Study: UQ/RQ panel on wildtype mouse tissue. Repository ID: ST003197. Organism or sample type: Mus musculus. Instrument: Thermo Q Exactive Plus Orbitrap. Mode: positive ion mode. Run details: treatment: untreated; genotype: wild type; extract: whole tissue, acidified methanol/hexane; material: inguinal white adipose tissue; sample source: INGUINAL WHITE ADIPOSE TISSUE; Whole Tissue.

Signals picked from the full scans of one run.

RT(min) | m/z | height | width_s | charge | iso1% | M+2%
6.36 | 608.6 | 1.0e4 | 4 | 1 | 60 | -
6.37 | 644.5 | 2.7e4 | 49 | - | - | -
6.37 | 849.8 | 1.6e4 | 9 | - | - | -
6.38 | 854.7 | 2.3e4 | 7 | - | - | -
6.40 | 799.7 | 1.4e4 | 5 | 1 | 78 | -
6.40 | 833.6 | 1.2e4 | 7 | 1 | 70 | -
6.40 | 626.6 | 1.0e4 | 12 | - | - | -
6.40 | 704.5 | 1.0e4 | 10 | - | - | -
6.41 | 815.7 | 2.3e4 | 12 | - | - | -
6.41 | 926.2 | 2.0e4 | 13 | - | - | -
6.41 | 670.6 | 1.8e4 | 4 | - | - | -
6.41 | 611.6 | 1.7e4 | 2 | - | - | -
6.41 | 888.7 | 1.6e4 | 9 | - | - | -
6.41 | 794.7 | 9.9e3 | 9 | - | - | -
6.41 | 729.5 | 8.8e3 | 6 | - | - | -
6.42 | 901.8 | 1.7e4 | 6 | - | - | -
6.42 | 659.5 | 1.5e4 | 6 | - | - | -
6.42 | 899.2 | 1.4e4 | 12 | - | - | -
6.42 | 683.6 | 9.9e3 | 10 | - | - | -
6.43 | 694.6 | 2.6e4 | 4 | - | - | -
6.43 | 856.8 | 1.6e4 | 3 | - | - | -
6.43 | 854.7 | 1.4e4 | 8 | - | - | -
6.43 | 743.5 | 1.1e4 | 23 | - | - | -
6.44 | 943.7 | 4.3e4 | 4 | - | - | -
6.44 | 602.5 | 1.6e4 | 9 | - | - | -
6.44 | 608.6 | 9.9e3 | 7 | - | - | -
6.44 | 763.5 | 9.0e3 | 22 | - | - | -
6.45 | 613.6 | 2.3e4 | 9 | - | - | -
6.45 | 611.6 | 2.3e4 | 4 | - | - | -
6.45 | 657.5 | 1.9e4 | 10 | - | - | -
6.45 | 816.7 | 1.6e4 | 7 | - | - | -
6.45 | 648.5 | 1.5e4 | 15 | - | - | -
6.45 | 876.7 | 9.2e3 | 7 | - | - | -
6.46 | 683.6 | 1.1e4 | 3 | - | - | -
6.47 | 853.7 | 2.8e4 | 3 | - | - | -
6.47 | 950.8 | 2.7e4 | 4 | 1 | 79 | -
6.47 | 730.6 | 1.7e4 | 26 | - | - | -
6.47 | 695.6 | 1.5e4 | 7 | - | - | -
6.48 | 600.5 | 1.9e4 | 6 | - | - | -
6.48 | 610.2 | 1.4e4 | 11 | - | - | -
